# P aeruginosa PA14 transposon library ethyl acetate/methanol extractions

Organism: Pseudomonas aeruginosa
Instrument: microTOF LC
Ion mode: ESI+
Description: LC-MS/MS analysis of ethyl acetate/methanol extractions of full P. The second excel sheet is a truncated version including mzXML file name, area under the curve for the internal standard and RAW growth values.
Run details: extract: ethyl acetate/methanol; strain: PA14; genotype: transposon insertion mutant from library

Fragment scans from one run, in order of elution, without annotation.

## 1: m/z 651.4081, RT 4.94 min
strong (>30%): 135.1200 153.1277 171.1374
medium (5-30%): 81.0758 97.0649 99.0478 111.0498 153.0579 154.1304 171.0632 172.1423 173.1407 189.1528 239.0968

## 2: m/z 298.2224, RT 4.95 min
strong (>30%): 159.0675 172.0742 184.0765 185.0846
medium (5-30%): 118.0619 146.0687 173.0706 175.0614 183.0858 198.0928 211.1043 216.0569 217.0699 296.2064

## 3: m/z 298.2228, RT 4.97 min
strong (>30%): 159.0676 184.0774 185.0824
medium (5-30%): 168.0780 172.0800 173.0771 186.0945 187.0937 196.0792 211.1037 212.1154 220.8896 240.1435 296.1958

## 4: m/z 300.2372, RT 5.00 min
strong (>30%): 159.0689 298.2175
medium (5-30%): 168.0789 172.0761 173.0806 184.0746 185.0806 186.0892 198.0899
weak (<5%): 146.0593 187.0965

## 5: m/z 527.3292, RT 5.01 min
strong (>30%): 211.1325 357.1882 381.2580 527.3213
medium (5-30%): 169.0509 181.0797 203.0120 283.1740 317.1509 358.1920 379.2344 382.2654 383.2668 419.1857

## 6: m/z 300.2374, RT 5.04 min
strong (>30%): 159.0682 172.0756 184.0764 298.2168
medium (5-30%): 168.0801 173.0809 185.0827 186.0886 198.0980
weak (<5%): 160.0707 175.0601

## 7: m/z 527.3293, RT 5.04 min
strong (>30%): 211.1340 357.1882 381.2559
medium (5-30%): 169.0493 170.0513 187.0613 203.0302 211.0548 212.1303 315.1613 317.0897 358.1975 382.2675 409.1716

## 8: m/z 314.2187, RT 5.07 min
strong (>30%): 146.0611 159.0702 172.0746 175.0630 176.0715 188.0722 312.2277
medium (5-30%): 158.0640 184.0738 186.0846 189.0769 198.0899 245.1063 263.1160

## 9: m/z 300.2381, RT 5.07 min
strong (>30%): 159.0695 298.2187
medium (5-30%): 160.0742 172.0767 184.0745 185.0827 186.0910
weak (<5%): 158.0661 173.0834

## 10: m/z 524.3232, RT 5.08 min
strong (>30%): 211.1313 357.1877 381.2649
medium (5-30%): 85.0312 103.0974 203.1033 204.0400 302.2009 310.1978 358.1806 366.1187 382.2571 409.1793 415.2373

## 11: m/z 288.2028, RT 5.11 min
strong (>30%): 175.0637 186.0558 286.1808
medium (5-30%): 146.0621 147.0691 159.0698 174.0571 176.0685 187.0613 188.0734 189.0751 200.0696 201.0763
weak (<5%): 184.0780

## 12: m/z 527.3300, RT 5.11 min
strong (>30%): 211.1309 357.1896 381.2636
medium (5-30%): 169.0468 187.0553 263.1157 355.2242 382.2671
weak (<5%): 212.1399 263.0376 347.1465 383.2690 417.2312 423.2068

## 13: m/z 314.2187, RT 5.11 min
strong (>30%): 146.0608 159.0670 175.0644 184.0753 188.0726 198.0903 245.1068 312.2269
medium (5-30%): 158.0623 172.0742 176.0684 185.0799 186.0867 212.1004

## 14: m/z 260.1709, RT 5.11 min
strong (>30%): 147.0701 175.0629
medium (5-30%): 146.0609 149.0730 161.0926 176.0680 177.0627 186.0557 188.0697 189.0768 201.0916 202.0870 244.1411 252.9536

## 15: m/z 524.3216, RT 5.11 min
strong (>30%): 211.1314 357.1893 381.2622
medium (5-30%): 85.0326 98.9781 152.0685 187.0573 221.0322 227.1002 251.0917 263.1170 305.1219 329.1361 415.2286

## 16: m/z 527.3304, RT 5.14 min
strong (>30%): 211.1295 357.1866 381.2624
medium (5-30%): 169.0495 187.0524 203.0903 212.1347 221.0319 245.1080 317.1285 358.1812 382.2639 409.1653 415.2281

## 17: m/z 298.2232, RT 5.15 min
strong (>30%): 159.0679 172.0757 184.0769 185.0831
medium (5-30%): 160.0702 168.0801 173.0846 182.0933 183.0705 186.0919 288.0863
weak (<5%): 198.1017

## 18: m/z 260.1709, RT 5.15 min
strong (>30%): 175.0642 260.1670
medium (5-30%): 146.0621 147.0689 159.0638 161.0475 176.0648 186.0539 188.0687 258.1471
weak (<5%): 119.0890 187.0608 189.0820 202.0868

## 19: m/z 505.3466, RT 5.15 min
strong (>30%): 135.1158 153.1277 171.1399
medium (5-30%): 83.0861 97.0651 111.1167 154.1299 172.1451 189.1479
weak (<5%): 72.0293 75.0460 81.0716 93.0695

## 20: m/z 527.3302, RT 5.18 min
strong (>30%): 211.1284 357.1886 381.2600
medium (5-30%): 116.9907 158.9964 187.0575 212.1344 245.1014 263.1199 358.1872 382.2551 409.1762
weak (<5%): 169.0495 184.0509

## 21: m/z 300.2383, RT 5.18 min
strong (>30%): 159.0684 184.0749 298.2165
medium (5-30%): 160.0731 168.0797 172.0754 185.0821 186.0930

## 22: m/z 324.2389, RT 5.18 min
strong (>30%): 172.0718 198.0914 324.2344
medium (5-30%): 128.0523 146.0299 154.0712 159.0674 160.0762 173.0807 184.0771 185.0824 190.0268 199.0976 210.0929

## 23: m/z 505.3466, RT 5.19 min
strong (>30%): 135.1175 153.1275 171.1373
medium (5-30%): 111.1123 136.1218 154.1263 172.1410
weak (<5%): 95.0872 97.0620 109.1038 246.1867

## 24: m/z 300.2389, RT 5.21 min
strong (>30%): 159.0690 172.0764 185.0833 298.2146
medium (5-30%): 160.0759 168.0809 173.0838 184.0790 186.0895
weak (<5%): 175.0618 198.0972 214.1245

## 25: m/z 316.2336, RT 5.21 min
strong (>30%): 159.0678 175.0652 314.2117
medium (5-30%): 146.0607 158.0591 162.0565 172.0762 173.0818 174.0565 186.0872 188.0721 189.0772 190.0825 202.0856

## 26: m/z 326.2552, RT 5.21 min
strong (>30%): 159.0679 172.0734 184.0805 190.0336 198.0915 324.2349
medium (5-30%): 146.0270 173.0849 183.0730 185.0797 186.0936 199.0986 202.0323 210.0836

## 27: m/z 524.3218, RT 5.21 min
strong (>30%): 211.1328 357.1925 381.2628
medium (5-30%): 83.0561 169.0387 175.0664 185.0206 187.0577 212.1395 227.0945 284.1616 291.2320 293.1933 409.1714

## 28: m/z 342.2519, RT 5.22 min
strong (>30%): 158.0604 159.0679 160.0736 172.0770 175.0692 176.0714 177.0115 184.0729 186.0860 198.0926 200.0909 256.1361 286.1744 324.2213

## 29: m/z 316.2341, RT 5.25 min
strong (>30%): 159.0689 175.0640 314.2107
medium (5-30%): 146.0652 147.0688 160.0751 162.0546 172.0751 174.0546 176.0663 186.0929 188.0706 245.1028 246.1026

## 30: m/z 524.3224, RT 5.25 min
strong (>30%): 211.1323 357.1894 381.2611
medium (5-30%): 153.1268 169.0389 171.1397 209.0748 245.0397 305.1255 323.1273 391.1565 415.2297 423.2285 433.2448

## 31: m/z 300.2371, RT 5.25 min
strong (>30%): 159.0692 298.2121 300.2354
medium (5-30%): 146.0611 153.0131 172.0733 174.0561 177.0457 184.0758 185.0866 186.0888 188.0728 214.0876 245.1080

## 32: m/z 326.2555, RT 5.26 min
strong (>30%): 159.0669 172.0517 198.0935 324.2310
medium (5-30%): 132.0480 146.0216 173.0816 180.0436 183.1012 184.0788 185.0825 186.0932 190.0290 199.1031

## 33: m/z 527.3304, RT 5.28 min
strong (>30%): 211.1322 357.1904 381.2611
medium (5-30%): 187.0570 245.0367 358.1893 382.2629
weak (<5%): 169.0485

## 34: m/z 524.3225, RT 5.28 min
strong (>30%): 211.1351 357.1905 381.2600
medium (5-30%): 85.0330 153.1236 169.0484 171.1421 173.0128 182.9910 187.0603 245.0338 263.1113 317.1214 415.2401

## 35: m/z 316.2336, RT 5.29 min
strong (>30%): 159.0672 175.0627 188.0749 314.2119
medium (5-30%): 146.0611 158.0592 160.0748 162.0555 172.0781 174.0558 176.0665 186.0921 202.0871 227.0947

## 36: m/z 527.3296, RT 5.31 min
strong (>30%): 211.1315 357.1897 381.2601
medium (5-30%): 85.0310 97.0974 169.0419 212.1418 229.1312 289.2017 313.8452 358.1956 382.2620 411.2007 440.2460

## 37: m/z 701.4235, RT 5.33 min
strong (>30%): 315.1089 409.2929 410.2869 503.2433
medium (5-30%): 211.1290 239.1570 316.1141 330.0615 333.1257 362.1651 387.2330 481.2961 555.3447 699.3707

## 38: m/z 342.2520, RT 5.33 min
strong (>30%): 160.0673 162.0764 172.0798 176.0680 185.0815 188.0685 198.0980 199.0912 214.0938 230.1164 254.1510 266.1477 324.2280 340.2214

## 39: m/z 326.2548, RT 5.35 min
strong (>30%): 159.0693 172.0745 198.0931 324.2329
medium (5-30%): 146.0291 160.0735 173.0839 184.0787 185.0797 186.0988 190.0351 199.0988 200.1106 210.0931

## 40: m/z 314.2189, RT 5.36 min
strong (>30%): 175.0678 188.0707 312.1986
medium (5-30%): 130.0632 170.0929 172.0771 174.0615 176.0735 186.0569 189.0661 199.0628 202.0868 241.1028 303.2428

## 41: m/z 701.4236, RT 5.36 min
strong (>30%): 315.1065 409.2915 555.3508
medium (5-30%): 169.0458 177.0032 203.0212 211.1244 239.1732 313.0553 316.1028 402.2007 410.2924 503.2423 556.3453

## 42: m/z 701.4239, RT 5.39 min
strong (>30%): 315.1048 409.2938 410.2961 503.2436 555.3507
medium (5-30%): 211.1295 239.1565 273.1290 316.1151 333.1191 357.1896 409.1800 556.3469 693.8141

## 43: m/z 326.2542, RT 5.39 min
strong (>30%): 172.0713 190.0385 326.2497
medium (5-30%): 146.0273 159.0725 160.0717 173.0883 180.0522 184.0715 188.0591 191.0376 198.0898 225.1161 324.2302

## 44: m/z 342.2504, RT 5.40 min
strong (>30%): 342.2459
medium (5-30%): 145.0537 158.0572 159.0689 160.0784 162.0522 168.0790 172.0765 173.0905 174.0562 176.0699 186.0975 216.1038 240.2427

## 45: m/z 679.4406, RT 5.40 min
strong (>30%): 153.1275 163.1483 171.1393 181.1598 199.1704
medium (5-30%): 97.1038 111.0779 129.0592 135.1156 171.0672 182.1593 200.1713 239.0942 275.1145

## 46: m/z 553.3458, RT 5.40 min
strong (>30%): 94.0816 211.1284 212.1306 269.2453 357.1828 358.1930 407.2734
medium (5-30%): 187.0640 265.0261 287.2001 296.1809 369.0024 408.2757 459.1964

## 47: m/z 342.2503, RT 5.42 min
strong (>30%): 159.0659 172.0777 175.0668
medium (5-30%): 160.0624 167.0725 173.0822 176.0777 183.0696 186.0851 200.0986 240.8459 244.1344 299.0400 325.2278

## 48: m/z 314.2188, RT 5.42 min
strong (>30%): 146.0625 159.0666 172.0773 175.0619 176.0718 186.0542 188.0693 312.1948
medium (5-30%): 122.9525 147.0643 198.0906 203.0850 245.0882 297.3340

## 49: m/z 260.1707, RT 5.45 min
strong (>30%): 175.0634 176.0693
medium (5-30%): 121.0726 130.0652 146.0577 147.0678 162.0602 170.0847 186.0564 187.0988 188.0688 189.0673 245.1043 258.1506

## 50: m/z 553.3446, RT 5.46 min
strong (>30%): 211.1293 357.1885 407.2757
medium (5-30%): 129.0621 187.0562 212.1305 235.0937 237.1603 287.2000 358.1893 383.2174 407.1631 408.3028 423.9237

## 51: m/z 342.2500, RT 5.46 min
strong (>30%): 159.0679 324.2340
medium (5-30%): 71.0912 143.0799 145.0997 160.0628 172.0856 173.0820 174.0561 176.0886 188.0765 200.1074 202.0869 228.1386

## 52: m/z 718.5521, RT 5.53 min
strong (>30%): 577.5193
medium (5-30%): 95.0796 98.0987 110.1049 154.1348 239.2330 256.8818 266.2625 282.2635 311.2579 340.2957 575.4972 578.5204 579.5462

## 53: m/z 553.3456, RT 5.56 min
strong (>30%): 211.1308 357.1871 407.2765
medium (5-30%): 186.0184 187.0541 212.1364 229.1398 245.1040 271.1148 305.1314 358.1914 383.1906 385.2271 408.2867

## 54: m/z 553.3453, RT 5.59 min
strong (>30%): 187.0558 211.1281 357.1868 407.2767
medium (5-30%): 158.9989 169.0497 171.1413 239.1562 313.0880 358.1860 385.2289 408.2818 409.2899 536.6218

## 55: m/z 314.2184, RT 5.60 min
strong (>30%): 175.0626 188.0692 312.1922
medium (5-30%): 91.0338 146.0681 147.0636 158.0519 174.0554 186.0579 190.0828 213.0590 214.0895 216.1028 263.1294

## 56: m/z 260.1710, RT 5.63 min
strong (>30%): 175.0633
medium (5-30%): 104.0508 128.0503 146.0589 147.0641 171.0336 176.0698 186.0621 188.0728 189.0742 190.0836 203.1848 245.1006 258.1510

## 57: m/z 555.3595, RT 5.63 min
strong (>30%): 211.1275 357.1881 409.2912 553.3392 555.3524
medium (5-30%): 169.0472 187.0551 212.1305 239.1653 268.1689 341.2014 358.1830 407.2719 410.3035

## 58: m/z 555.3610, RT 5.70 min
strong (>30%): 211.1291 357.1888 385.2134 409.2928
medium (5-30%): 169.0455 187.0689 203.0213 212.1305 239.1638 281.1721 287.1136 358.1907 386.2274 410.2976

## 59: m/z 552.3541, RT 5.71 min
strong (>30%): 211.1340 357.1936 409.2915
medium (5-30%): 153.1235 171.1480 183.1011 209.0872 239.1632 245.1080 271.1101 385.2134 407.2788 409.1720 433.2529

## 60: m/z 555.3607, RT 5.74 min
strong (>30%): 211.1301 357.1910 409.2899 555.3531
medium (5-30%): 169.0532 187.0537 239.1687 313.1062 358.2019 385.2111 410.2890
weak (<5%): 293.1722 376.8311 474.2195

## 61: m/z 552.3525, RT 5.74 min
strong (>30%): 211.1322 357.1898 409.2924
medium (5-30%): 153.1288 188.9672 231.1234 239.1618 305.1221 313.0897 354.3240 379.1857 385.2254 409.1764 441.0229

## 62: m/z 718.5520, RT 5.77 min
strong (>30%): 575.5086 577.5170 578.5223
medium (5-30%): 95.0912 97.1038 109.1040 162.0197 247.2402 265.2545 282.2746 311.2538 339.2970 576.5048 579.5268

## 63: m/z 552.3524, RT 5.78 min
strong (>30%): 211.1317 357.1895 409.2917
medium (5-30%): 71.0536 129.0911 169.0473 199.1601 239.1613 245.1081 270.1875 351.1156 385.2227 386.2243 409.1682

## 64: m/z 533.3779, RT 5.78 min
strong (>30%): 153.1286 163.1474 171.1395 181.1592 199.1712
medium (5-30%): 97.0651 107.0876 108.0877 109.1011 125.1032 135.1183 139.1128 182.1641 200.1721

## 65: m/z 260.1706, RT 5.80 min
strong (>30%): 175.0618
medium (5-30%): 146.0581 147.0659 148.0707 159.0691 172.0772 173.0820 174.0561 176.0632 186.0568 187.0524 189.0743 230.1455 258.1573

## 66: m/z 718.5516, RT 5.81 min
strong (>30%): 575.4986 577.5195
medium (5-30%): 83.0910 136.1219 185.0815 193.1983 239.2431 311.2536 321.2738 461.2199 576.5054 578.1656 578.5261 579.5206

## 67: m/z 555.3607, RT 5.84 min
strong (>30%): 211.1284 357.1945 385.2247 409.2974
medium (5-30%): 169.0439 191.0163 212.1398 239.1578 240.2031 290.0046 310.9613 358.1949 386.2054 410.2986

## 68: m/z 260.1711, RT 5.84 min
strong (>30%): 175.0633 188.0714
medium (5-30%): 118.0688 130.0671 146.0582 147.0687 148.0757 172.0688 176.0721 177.0711 185.0816 186.0540 187.0552 258.1398

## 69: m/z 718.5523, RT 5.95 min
strong (>30%): 575.5031 577.5168
medium (5-30%): 69.0691 109.1038 123.1196 219.2067 222.2274 239.2319 240.2325 282.2784 313.2646 576.5017 578.5233 579.5103

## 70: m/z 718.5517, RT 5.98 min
strong (>30%): 239.2379 577.5191 578.5167
medium (5-30%): 98.1053 135.1203 222.1619 265.2552 282.2823 283.2825 311.2546 313.2708 339.3274 575.5082 576.5058

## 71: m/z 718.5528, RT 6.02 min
strong (>30%): 575.5046 577.5178
medium (5-30%): 81.0702 83.0854 95.0859 135.1201 137.1279 239.2428 308.3002 313.2727 339.2926 537.4078 578.5250 579.5228

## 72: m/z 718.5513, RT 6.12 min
strong (>30%): 575.5076 577.5178
medium (5-30%): 109.1012 237.2153 239.2362 265.2498 266.2521 282.2788 308.3048 313.2752 339.2809 576.5072 578.5241 579.5333

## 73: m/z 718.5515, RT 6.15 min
strong (>30%): 575.5042 577.5207 578.5228
medium (5-30%): 93.0704 95.0868 155.0142 239.2364 265.2515 308.2917 313.2768 339.2806 576.5102 579.5139 715.3337

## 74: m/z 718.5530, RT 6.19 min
strong (>30%): 575.4971 577.5153 578.5211
medium (5-30%): 69.0743 81.0666 95.0828 135.1121 239.2392 265.2523 280.2637 282.2841 339.2804 576.4995 579.5308

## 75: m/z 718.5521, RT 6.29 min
strong (>30%): 575.4938 577.5142 578.5162
medium (5-30%): 97.1027 109.1038 135.1198 239.2358 265.2500 280.2565 282.2719 308.2942 339.2904 576.5060 579.5303

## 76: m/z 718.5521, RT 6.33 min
strong (>30%): 577.5192
medium (5-30%): 109.1036 113.1008 239.2667 265.2486 282.2754 283.2809 313.2714 339.2921 575.4939 576.4993 578.5176 579.5188
weak (<5%): 71.0856

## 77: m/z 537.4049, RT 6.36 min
strong (>30%): 369.2094 413.2552 487.7347 535.3828

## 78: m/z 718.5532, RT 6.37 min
strong (>30%): 577.5135 578.5207
medium (5-30%): 135.1195 237.2185 239.2332 265.2556 282.2775 308.2988 339.2832 575.4942 576.5038 579.5201
weak (<5%): 84.0872 111.1154

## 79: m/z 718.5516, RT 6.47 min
strong (>30%): 575.5020 577.5200 578.5211
medium (5-30%): 123.1219 265.2515 280.2581 308.2889 313.2748 339.2810 552.6732 576.5012 579.5217 580.5300 589.6236

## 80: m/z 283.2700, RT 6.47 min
strong (>30%): 175.0645 186.0540
medium (5-30%): 84.0932 104.0572 146.0566 159.0716 165.1662 182.1877 188.0697 198.0835 200.0710 201.0820 202.0866 206.0931

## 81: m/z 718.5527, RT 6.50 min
strong (>30%): 577.5168
medium (5-30%): 83.0850 109.1022 111.1199 239.2455 265.2523 266.2534 280.2636 575.4968 576.5031 578.5250 579.5200
weak (<5%): 282.2731 313.2697

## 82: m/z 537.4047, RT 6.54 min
strong (>30%): 173.0317 265.2543 337.1984 369.1982 382.2696 429.2950 496.2806 524.1174

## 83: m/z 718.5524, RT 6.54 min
strong (>30%): 575.4936 577.5179 578.5141
medium (5-30%): 83.0852 237.2260 239.2365 265.2521 266.2622 280.2536 282.2740 313.2673 339.2828 576.5074 579.5343

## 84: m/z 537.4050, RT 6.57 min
strong (>30%): 186.0975 265.0572 307.2520 328.1537

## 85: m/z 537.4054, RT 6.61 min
strong (>30%): 182.0932 188.0676 230.1839 280.1786 355.7524 369.2100 371.2459 504.3445

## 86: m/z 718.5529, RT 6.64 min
strong (>30%): 575.5009 577.5158 578.5142
medium (5-30%): 109.1001 121.1103 123.1221 149.1287 239.2325 265.2506 282.2827 313.2707 576.5131 579.5150 580.5284

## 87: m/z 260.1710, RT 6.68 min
strong (>30%): 175.0620
medium (5-30%): 119.0820 130.0661 133.0514 146.0615 147.0713 158.0605 159.0630 160.0783 176.0688 186.0697 187.0551 188.0733 258.1620

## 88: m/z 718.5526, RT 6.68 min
strong (>30%): 577.5198 578.5176
medium (5-30%): 98.1112 107.0828 111.0834 135.1171 265.2566 266.2621 282.2795 308.2986 311.2647 339.2828 575.4962 675.2529

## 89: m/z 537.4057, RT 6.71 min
strong (>30%): 176.0796 258.1565 260.1707 286.1739 287.1884 369.2031 370.2266 528.3562 535.3827

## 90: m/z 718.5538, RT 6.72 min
strong (>30%): 577.5160 578.5173
medium (5-30%): 97.1035 265.2447 280.2672 282.2748 339.2944 575.4992 576.5090 579.5239 580.5291
weak (<5%): 121.1073 149.1347 590.1027

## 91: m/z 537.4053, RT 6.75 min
strong (>30%): 260.1713 286.1746 369.2046
